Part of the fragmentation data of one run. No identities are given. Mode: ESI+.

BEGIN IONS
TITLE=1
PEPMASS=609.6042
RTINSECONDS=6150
45.045 44
46.048 8
59.059 3
123.116 3
137.057 8
207.028 4
212.240 4
221.084 5
281.293 7
282.281 9
299.307 17
309.327 12
310.306 8
327.334 16
354.328 3
355.071 18
369.368 3
371.098 5
547.514 8
565.449 4
565.566 100
566.567 34
END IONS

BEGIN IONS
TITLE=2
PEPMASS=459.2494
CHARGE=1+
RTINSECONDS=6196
45.045 100
74.097 15
119.084 13
121.052 8
135.078 13
234.148 8
241.223 4
252.046 7
291.153 2
385.180 13
404.486 5
423.805 1
425.268 6
425.313 1
END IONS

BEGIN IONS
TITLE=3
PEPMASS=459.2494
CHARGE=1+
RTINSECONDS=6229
44.966 3
45.045 100
45.073 1
69.033 17
69.065 1
85.027 4
89.057 6
97.064 5
100.108 3
103.076 3
119.083 15
135.077 11
145.099 7
145.125 1
227.122 2
248.047 4
281.141 2
316.189 6
317.197 2
336.255 7
403.327 4
415.211 12
END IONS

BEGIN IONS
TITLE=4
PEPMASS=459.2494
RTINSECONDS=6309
45.046 100
69.034 2
119.083 7
135.078 14
195.091 1
211.206 2
219.094 6
223.089 3
267.112 7
297.124 2
310.158 2
348.102 2
374.304 2
387.124 10
415.211 6
END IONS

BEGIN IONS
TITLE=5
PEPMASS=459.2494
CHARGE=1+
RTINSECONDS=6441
45.046 100
119.086 13
133.088 12
178.164 2
210.182 5
214.143 2
220.209 5
221.172 4
271.769 1
321.244 2
365.248 2
399.206 5
442.799 4
END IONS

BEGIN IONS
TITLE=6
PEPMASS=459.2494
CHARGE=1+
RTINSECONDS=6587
45.046 100
46.043 5
59.058 2
74.096 5
81.031 4
111.115 6
119.084 17
123.042 4
131.070 5
135.079 6
136.081 9
141.089 2
248.196 3
267.105 1
281.131 6
316.176 2
337.364 2
345.247 1
416.212 2
END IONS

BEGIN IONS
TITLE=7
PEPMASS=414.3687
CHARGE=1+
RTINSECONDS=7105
45.045 100
45.071 2
71.048 10
71.084 5
87.043 8
95.051 5
107.084 12
109.100 3
119.084 65
119.124 1
130.157 3
135.078 5
185.078 4
249.184 1
260.162 4
283.176 2
295.141 6
326.967 11
334.304 3
414.372 1
END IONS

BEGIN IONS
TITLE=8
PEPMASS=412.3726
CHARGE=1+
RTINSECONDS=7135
45.045 100
59.061 67
74.098 14
107.967 23
164.151 35
164.210 1
177.112 5
182.146 5
201.115 7
323.148 14
333.278 13
350.303 21
368.280 9
369.320 17
377.283 8
END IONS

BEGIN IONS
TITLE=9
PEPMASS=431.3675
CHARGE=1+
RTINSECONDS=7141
45.045 100
46.048 17
69.033 6
89.059 7
90.030 1
119.084 19
119.113 1
133.081 6
135.080 3
141.087 1
149.019 3
166.049 3
221.140 1
265.155 4
281.139 7
281.171 1
317.212 3
415.212 6
415.250 4
END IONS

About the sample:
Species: Homo sapiens
Mass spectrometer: 6545 Q-TOF LC/MS
Study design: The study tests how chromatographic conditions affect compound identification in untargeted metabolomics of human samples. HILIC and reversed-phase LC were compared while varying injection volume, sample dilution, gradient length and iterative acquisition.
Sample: dose: 5 uL injection
Title: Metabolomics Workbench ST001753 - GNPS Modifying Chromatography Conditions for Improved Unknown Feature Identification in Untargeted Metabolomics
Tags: GNPS
